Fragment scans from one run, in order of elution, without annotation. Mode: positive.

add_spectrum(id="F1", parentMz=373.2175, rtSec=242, ions=[(272.176, 999), (159.090, 643), (354.891, 587), (250.079, 564), (338.892, 519), (297.165, 474), (163.070, 440), (132.103, 429), (324.939, 418), (169.100, 401), (156.101, 390), (343.125, 384), (129.979, 378), (291.905, 378)])

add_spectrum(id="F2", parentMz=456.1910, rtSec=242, ions=[(456.189, 999), (406.657, 720), (377.670, 432), (328.132, 318), (383.650, 303), (407.157, 278), (397.651, 243), (327.114, 217), (407.662, 207), (350.116, 182), (378.678, 151), (368.676, 146), (158.047, 145), (159.093, 140)])

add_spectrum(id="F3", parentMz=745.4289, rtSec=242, ions=[(315.168, 999), (482.280, 719), (301.177, 624), (745.429, 608), (614.330, 576), (159.098, 560), (501.253, 544), (473.261, 529), (587.333, 523), (697.258, 513), (413.255, 486), (446.263, 486), (129.100, 481), (385.168, 449)])

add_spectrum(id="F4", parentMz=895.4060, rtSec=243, ions=[(895.412, 999), (485.257, 228), (115.059, 219), (172.123, 219), (499.227, 210), (652.791, 210), (767.762, 200), (800.265, 185), (675.201, 182), (722.492, 173), (785.655, 170), (876.301, 166), (147.041, 163), (556.260, 163)])

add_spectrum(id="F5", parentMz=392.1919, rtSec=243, ions=[(120.083, 999), (341.155, 999), (149.023, 964), (255.100, 886), (382.812, 704), (367.872, 643), (310.155, 634), (349.004, 634), (326.658, 625), (344.420, 625), (284.892, 617), (360.209, 617), (291.874, 608), (335.150, 608)])

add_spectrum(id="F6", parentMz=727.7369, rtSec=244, ions=[(187.146, 999), (215.139, 415), (330.164, 325), (216.141, 241), (534.017, 165), (565.242, 154), (296.177, 151), (532.790, 149), (638.767, 147), (565.290, 143), (572.019, 143), (188.154, 140), (212.103, 140), (484.797, 140)])

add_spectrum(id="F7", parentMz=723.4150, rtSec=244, ions=[(215.139, 999), (520.750, 394), (711.721, 394), (313.208, 380), (317.187, 380), (175.073, 333), (721.358, 324), (556.767, 319), (226.110, 314), (380.899, 310), (665.164, 310), (244.110, 305), (248.081, 305), (576.923, 305)])

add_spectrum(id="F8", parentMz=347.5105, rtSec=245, ions=[(170.057, 999), (159.112, 947), (159.092, 939), (299.153, 853), (130.064, 836), (328.663, 689), (260.994, 663), (313.187, 655), (283.992, 646), (327.135, 646), (340.144, 629), (115.052, 620), (244.928, 620), (265.103, 620)])

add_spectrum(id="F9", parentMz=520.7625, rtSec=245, ions=[(520.764, 999), (507.498, 337), (473.150, 261), (462.747, 236), (166.088, 233), (492.221, 233), (131.082, 210), (428.700, 208), (480.480, 202), (476.228, 199), (446.707, 196), (424.224, 194), (435.489, 194), (390.191, 188)])

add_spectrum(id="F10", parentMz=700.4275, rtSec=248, ions=[(229.121, 999), (470.265, 946), (342.206, 808), (359.234, 582), (242.150, 517), (583.347, 465), (341.227, 403), (201.124, 360), (360.237, 291), (584.345, 266), (355.235, 264), (343.211, 242), (538.327, 222), (472.316, 220)])

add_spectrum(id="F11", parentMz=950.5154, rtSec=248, ions=[(729.402, 999), (365.204, 634), (730.400, 595), (572.815, 527), (572.322, 515), (116.072, 489), (458.239, 417), (730.853, 412), (731.425, 323), (614.318, 310), (314.185, 268), (635.346, 268), (415.239, 264), (842.718, 264)])

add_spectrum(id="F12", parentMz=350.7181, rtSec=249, ions=[(201.127, 999), (229.120, 931), (264.900, 463), (254.879, 420), (130.061, 410), (214.162, 396), (118.088, 381), (253.087, 376), (232.920, 367), (245.882, 357), (252.154, 357), (223.945, 333), (232.167, 333), (257.935, 333)])

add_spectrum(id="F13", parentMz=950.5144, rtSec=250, ions=[(729.390, 999), (458.249, 774), (730.408, 714), (116.070, 637), (786.085, 456), (365.203, 439), (730.458, 423), (859.497, 423), (674.348, 417), (617.830, 384), (572.329, 357), (514.789, 351), (747.211, 351), (722.679, 340)])

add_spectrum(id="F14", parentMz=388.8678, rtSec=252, ions=[(370.881, 999), (326.835, 653), (351.171, 472), (388.872, 407), (290.906, 391), (334.170, 391), (341.177, 391), (350.879, 377), (382.859, 371), (261.103, 367), (237.102, 361), (338.678, 361), (330.155, 351), (322.658, 346)])

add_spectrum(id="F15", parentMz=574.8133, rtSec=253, ions=[(574.814, 999), (525.278, 216), (419.809, 149), (202.124, 137), (441.741, 135), (543.204, 135), (462.308, 129), (496.159, 129), (240.094, 127), (113.074, 125), (185.093, 125), (310.901, 125), (302.174, 123), (362.866, 123)])

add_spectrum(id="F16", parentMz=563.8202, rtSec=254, ions=[(506.256, 999), (500.161, 898), (524.745, 887), (492.734, 842), (131.059, 831), (351.711, 819), (407.232, 819), (505.418, 808), (561.237, 786), (408.903, 775), (430.155, 775), (143.115, 752), (556.687, 730), (557.927, 730)])

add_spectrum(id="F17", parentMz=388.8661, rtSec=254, ions=[(347.661, 999), (352.882, 901), (149.027, 794), (269.920, 761), (294.904, 696), (289.821, 679), (288.143, 639), (326.844, 639), (291.905, 622), (369.879, 614), (346.106, 598), (367.704, 581), (333.163, 565), (341.221, 565)])

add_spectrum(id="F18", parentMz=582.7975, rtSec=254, ions=[(582.790, 999), (579.756, 521), (542.615, 496), (514.840, 484), (512.855, 459), (229.155, 453), (568.311, 446), (436.831, 422), (567.796, 422), (575.805, 422), (120.085, 416), (573.288, 409), (390.478, 403), (423.204, 403)])

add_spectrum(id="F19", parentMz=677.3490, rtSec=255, ions=[(417.253, 999), (534.270, 670), (577.307, 554), (202.083, 541), (227.193, 445), (544.782, 438), (410.216, 425), (235.107, 419), (349.158, 406), (350.157, 406), (157.060, 400), (303.197, 400), (456.294, 387), (668.848, 387)])

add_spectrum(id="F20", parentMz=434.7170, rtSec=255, ions=[(353.181, 999), (136.076, 722), (434.720, 521), (282.150, 379), (329.168, 356), (294.902, 313), (350.861, 303), (155.118, 257), (383.135, 244), (233.132, 241), (294.143, 241), (353.678, 237), (177.112, 231), (344.176, 224)])

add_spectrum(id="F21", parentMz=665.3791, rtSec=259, ions=[(201.124, 999), (173.129, 609), (457.753, 245), (428.293, 237), (588.824, 207), (588.783, 202), (443.259, 183), (183.154, 174), (487.772, 172), (352.732, 167), (467.289, 162), (339.074, 160), (288.159, 157), (572.267, 157)])

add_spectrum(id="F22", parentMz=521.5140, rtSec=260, ions=[(388.858, 999), (507.499, 929), (454.947, 762), (319.115, 692), (397.871, 666), (422.815, 666), (402.653, 648), (247.157, 622), (498.510, 596), (267.093, 570), (432.826, 570), (99.006, 561), (376.017, 552), (379.847, 552)])

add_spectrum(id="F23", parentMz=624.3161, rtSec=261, ions=[(622.036, 999), (247.111, 234), (199.184, 190), (534.798, 161), (531.128, 153), (213.157, 142), (317.077, 142), (490.311, 138), (132.104, 136), (187.142, 136), (261.145, 136), (510.801, 136), (185.163, 134), (439.852, 134)])

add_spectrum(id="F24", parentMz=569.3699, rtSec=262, ions=[(229.154, 999), (215.139, 827), (342.199, 576), (440.318, 474), (508.837, 451), (486.801, 400), (398.058, 376), (555.399, 349), (506.389, 344), (440.182, 339), (122.055, 335), (229.117, 335), (454.812, 330), (452.831, 316)])

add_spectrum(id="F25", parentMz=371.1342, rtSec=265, ions=[(284.929, 999), (304.897, 761), (264.084, 742), (331.886, 704), (180.952, 695), (102.055, 685), (330.891, 647), (354.887, 647), (354.916, 638), (361.881, 619), (293.870, 599), (337.877, 599), (341.869, 599), (206.040, 590)])

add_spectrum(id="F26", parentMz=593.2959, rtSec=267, ions=[(342.206, 999), (297.178, 640), (441.275, 550), (489.752, 449), (534.289, 395), (329.884, 389), (132.100, 377), (504.823, 377), (581.334, 377), (495.273, 371), (545.767, 371), (407.749, 359), (213.159, 353), (418.847, 353)])

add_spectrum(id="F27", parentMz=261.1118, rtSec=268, ions=[(236.950, 999), (200.928, 534), (218.937, 264), (238.905, 244), (142.984, 238), (162.938, 234), (254.961, 234), (235.941, 231), (133.979, 221), (217.026, 208), (200.966, 205), (212.924, 202), (200.000, 195), (201.946, 195)])

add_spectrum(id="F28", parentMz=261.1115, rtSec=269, ions=[(254.963, 999), (236.945, 868), (218.943, 412), (238.943, 383), (194.911, 354), (200.928, 350), (212.921, 350), (239.942, 273), (133.985, 270), (209.932, 270), (101.952, 255), (156.975, 255), (220.940, 251), (154.957, 248)])

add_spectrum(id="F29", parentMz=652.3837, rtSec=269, ions=[(201.138, 999), (229.156, 905), (231.172, 688), (442.268, 637), (341.254, 594), (352.156, 558), (229.090, 514), (555.800, 514), (207.109, 492), (485.265, 492), (245.084, 485), (551.768, 463), (414.857, 449), (405.209, 442)])

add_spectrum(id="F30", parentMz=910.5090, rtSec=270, ions=[(682.357, 999), (229.155, 902), (425.276, 791), (169.133, 779), (486.235, 694), (170.137, 440), (683.355, 347), (373.159, 336), (593.460, 289), (583.305, 285), (458.251, 262), (800.130, 262), (755.870, 251), (197.136, 247)])

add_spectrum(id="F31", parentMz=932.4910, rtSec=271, ions=[(932.488, 999), (495.574, 720), (703.357, 627), (775.657, 416), (851.029, 416), (850.785, 385), (307.326, 360), (841.597, 354), (762.631, 341), (838.817, 329), (197.117, 323), (263.104, 323), (710.739, 310), (555.336, 304)])

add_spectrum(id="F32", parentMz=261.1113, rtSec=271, ions=[(236.948, 999), (218.940, 483), (254.960, 419), (146.135, 387), (201.927, 370), (234.942, 362), (182.987, 342), (161.025, 322), (219.939, 306), (172.970, 294), (245.911, 282), (176.907, 278), (238.946, 274), (142.987, 266)])

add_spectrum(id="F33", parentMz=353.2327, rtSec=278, ions=[(294.904, 999), (276.899, 855), (312.910, 855), (212.919, 779), (214.919, 762), (230.925, 711), (262.894, 660), (288.866, 601), (244.947, 559), (275.897, 559), (218.945, 550), (301.880, 550), (233.935, 533), (269.917, 525)])

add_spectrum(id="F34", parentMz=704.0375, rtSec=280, ions=[(644.015, 999), (202.081, 455), (622.723, 386), (344.195, 349), (139.051, 328), (585.988, 328), (631.694, 328), (303.171, 322), (588.274, 322), (617.425, 322), (554.768, 307), (590.168, 296), (460.892, 285), (525.356, 285)])

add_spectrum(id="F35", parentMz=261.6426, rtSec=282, ions=[(236.949, 999), (200.928, 553), (218.939, 493), (254.958, 292), (202.938, 276), (230.928, 254), (194.911, 251), (237.945, 251), (244.147, 245), (219.940, 229), (175.938, 217), (239.941, 217), (230.959, 214), (106.966, 210)])

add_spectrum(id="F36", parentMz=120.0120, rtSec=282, ions=[(97.993, 999), (89.465, 930), (107.073, 888), (106.064, 250)])

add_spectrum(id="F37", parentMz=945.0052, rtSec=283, ions=[(945.012, 999), (897.865, 718), (426.215, 614), (697.768, 572), (683.906, 562), (135.002, 552), (766.109, 500), (187.112, 489), (900.610, 489), (489.223, 447), (591.295, 427), (227.172, 416), (684.250, 416), (925.524, 416)])

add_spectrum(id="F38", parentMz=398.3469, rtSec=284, ions=[(398.345, 999), (329.898, 509), (343.390, 496), (321.380, 460), (314.051, 435), (344.893, 435), (268.966, 423), (358.875, 423), (366.343, 411), (223.935, 392), (319.890, 392), (234.858, 386), (282.843, 386), (340.858, 380)])

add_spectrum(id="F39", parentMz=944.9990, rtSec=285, ions=[(791.977, 999), (199.191, 918), (827.220, 790), (703.711, 779), (945.000, 744), (242.158, 685), (685.349, 569), (243.159, 546), (136.078, 500), (571.244, 488), (707.353, 465), (261.097, 453), (834.327, 441), (943.209, 430)])

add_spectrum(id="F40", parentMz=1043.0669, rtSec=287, ions=[(944.000, 999), (945.018, 547), (122.061, 372), (711.796, 350), (684.849, 339), (129.105, 277), (892.298, 271), (104.055, 265), (798.442, 265), (914.646, 265), (697.695, 260), (136.078, 254), (690.401, 254), (748.289, 248)])

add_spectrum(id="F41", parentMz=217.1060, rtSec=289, ions=[(191.939, 999), (158.961, 592), (188.127, 583), (160.980, 575), (200.948, 539), (198.009, 530), (182.938, 504), (134.938, 477), (125.938, 469), (196.068, 460), (184.949, 451), (214.924, 451), (156.965, 424), (172.886, 416)])

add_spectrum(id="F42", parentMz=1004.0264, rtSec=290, ions=[(944.007, 999), (650.784, 357), (731.308, 338), (821.163, 319), (697.458, 299), (866.642, 299), (946.031, 261), (753.087, 256), (599.351, 246), (334.174, 241), (301.106, 227), (342.233, 217), (906.569, 217), (850.396, 212)])

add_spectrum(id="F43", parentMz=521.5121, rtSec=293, ions=[(396.489, 999), (498.501, 811), (460.504, 799), (339.859, 787), (427.168, 752), (185.103, 740), (407.878, 740), (454.803, 740), (507.510, 694), (231.119, 646), (312.987, 646), (512.197, 635), (399.214, 623), (422.860, 623)])

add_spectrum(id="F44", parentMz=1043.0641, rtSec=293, ions=[(944.000, 999), (885.142, 404), (122.060, 370), (457.753, 331), (358.127, 318), (944.994, 298), (1005.498, 284), (771.710, 271), (946.029, 271), (1019.957, 258), (607.299, 232), (939.228, 218), (745.096, 205), (909.561, 205)])

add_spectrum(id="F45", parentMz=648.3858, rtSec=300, ions=[(229.157, 999), (315.173, 344), (470.275, 261), (496.811, 250), (421.862, 207), (563.786, 204), (598.368, 192), (461.841, 184), (458.290, 181), (507.815, 178), (230.157, 175), (594.746, 175), (492.933, 172), (512.805, 172)])

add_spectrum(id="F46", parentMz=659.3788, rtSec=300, ions=[(229.152, 999), (408.280, 460), (586.832, 435), (548.262, 422), (531.807, 402), (593.824, 402), (531.096, 389), (599.409, 350), (636.370, 337), (428.271, 331), (633.110, 331), (510.320, 324), (400.261, 318), (495.809, 318)])

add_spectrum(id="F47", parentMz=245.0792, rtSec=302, ions=[(230.928, 999), (232.061, 709), (221.921, 666), (182.941, 658), (214.947, 623), (146.913, 606), (212.927, 538), (209.096, 512), (239.939, 504), (154.074, 487), (101.956, 478), (130.067, 478), (135.014, 452), (186.949, 444)])

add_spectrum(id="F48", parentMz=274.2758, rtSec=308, ions=[(158.928, 999), (274.278, 604), (140.917, 501), (134.941, 484), (194.916, 446), (216.938, 412), (197.892, 339), (198.898, 339), (188.894, 326), (110.982, 291), (241.001, 287), (203.911, 283), (230.933, 283), (240.942, 283)])

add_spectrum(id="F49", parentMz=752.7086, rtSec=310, ions=[(143.083, 999), (580.811, 609), (215.104, 601), (242.152, 585), (644.019, 539), (185.168, 507), (402.238, 484), (587.772, 460), (610.098, 460), (452.886, 453), (636.766, 437), (691.401, 429), (197.125, 421), (329.190, 421)])

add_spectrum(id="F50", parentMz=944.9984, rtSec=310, ions=[(944.993, 999), (817.153, 590), (450.273, 572), (332.270, 554), (445.341, 463), (833.028, 463), (839.745, 463), (241.081, 454), (585.338, 454), (704.339, 445), (213.162, 436), (761.703, 418), (257.102, 409), (618.385, 409)])

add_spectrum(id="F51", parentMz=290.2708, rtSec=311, ions=[(242.247, 999), (118.088, 429), (106.090, 214), (167.000, 180), (140.914, 167), (243.911, 167), (272.264, 160), (197.900, 157), (196.029, 154), (239.930, 154), (237.866, 152), (245.137, 149), (222.929, 146), (197.033, 144)])

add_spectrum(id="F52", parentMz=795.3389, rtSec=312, ions=[(409.166, 999), (689.732, 180), (410.174, 158), (515.174, 155), (557.772, 155), (792.408, 152), (324.187, 150), (665.632, 150), (428.914, 144), (616.184, 142), (636.711, 133), (691.631, 131), (290.136, 117), (175.078, 114)])

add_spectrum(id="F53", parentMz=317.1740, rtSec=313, ions=[(267.914, 999), (152.954, 879), (217.977, 691), (214.918, 593), (268.904, 548), (107.088, 518), (246.917, 511), (230.940, 503), (226.876, 473), (218.978, 466), (103.956, 458), (276.870, 451), (134.946, 436), (176.908, 436)])

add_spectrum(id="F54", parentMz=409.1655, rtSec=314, ions=[(409.166, 999), (370.888, 841), (352.868, 672), (316.854, 581), (368.885, 570), (256.196, 435), (388.891, 423), (290.899, 412), (328.883, 406), (185.082, 401), (321.204, 390), (327.876, 367), (330.900, 367), (333.399, 367)])

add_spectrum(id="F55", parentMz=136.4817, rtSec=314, ions=[(97.961, 999), (134.944, 771), (116.933, 721), (121.089, 544), (133.980, 398), (134.980, 398), (124.975, 373), (118.918, 360), (116.002, 354), (115.972, 348), (121.110, 348), (106.067, 310), (120.083, 285), (110.976, 259)])

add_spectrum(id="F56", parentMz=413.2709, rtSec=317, ions=[(119.085, 999), (370.884, 967), (310.914, 870), (352.876, 864), (292.904, 619), (332.870, 580), (316.854, 522), (361.847, 470), (353.868, 458), (271.896, 445), (320.893, 432), (274.892, 412), (334.863, 400), (369.886, 400)])

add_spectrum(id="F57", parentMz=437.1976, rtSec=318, ions=[(437.194, 999), (330.908, 273), (333.912, 245), (332.862, 232), (323.402, 229), (209.946, 223), (299.898, 217), (363.347, 214), (387.378, 214), (372.860, 201), (157.062, 195), (356.359, 195), (302.863, 192), (303.847, 189)])

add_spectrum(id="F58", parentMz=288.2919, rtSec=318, ions=[(229.928, 999), (222.936, 576), (194.924, 500), (135.083, 486), (192.905, 472), (248.950, 458), (204.913, 451), (252.967, 444), (231.912, 430), (253.962, 423), (195.063, 409), (110.974, 402), (138.934, 402), (208.903, 402)])

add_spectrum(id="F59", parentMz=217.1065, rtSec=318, ions=[(140.960, 999), (182.937, 690), (134.975, 672), (157.969, 628), (157.922, 566), (195.945, 566), (164.925, 548), (175.967, 530), (201.955, 521), (148.995, 504), (158.974, 504), (132.927, 469), (134.940, 469), (179.949, 469)])

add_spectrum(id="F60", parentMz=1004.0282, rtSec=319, ions=[(943.995, 999), (840.703, 478), (843.533, 471), (930.611, 435), (866.595, 407), (158.966, 400), (882.912, 392), (945.098, 392), (944.993, 371), (797.470, 335), (496.908, 285), (945.998, 278), (634.729, 243), (902.690, 243)])

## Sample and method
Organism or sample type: Homo sapiens
Acquired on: maXis
Study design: Longitudinal sputum samples from a single cystic fibrosis patient over about four years, covering four pulmonary exacerbation events. The study asks whether lipids and other metabolites track exacerbation, treatment and stable states in this individual.
Preparation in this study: Sputum extracted sequentially with ethyl acetate then methanol, dried, redissolved in methanol. Bruker maXis qTOF, water/acetonitrile gradient with 0.1% formic acid, positive mode data-dependent MS/MS.
Method: maXis qTOF, positive mode
Extract: ethyl acetate then methanol
Material: sputum
Clinical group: cystic fibrosis
Title: 4y longitudinal
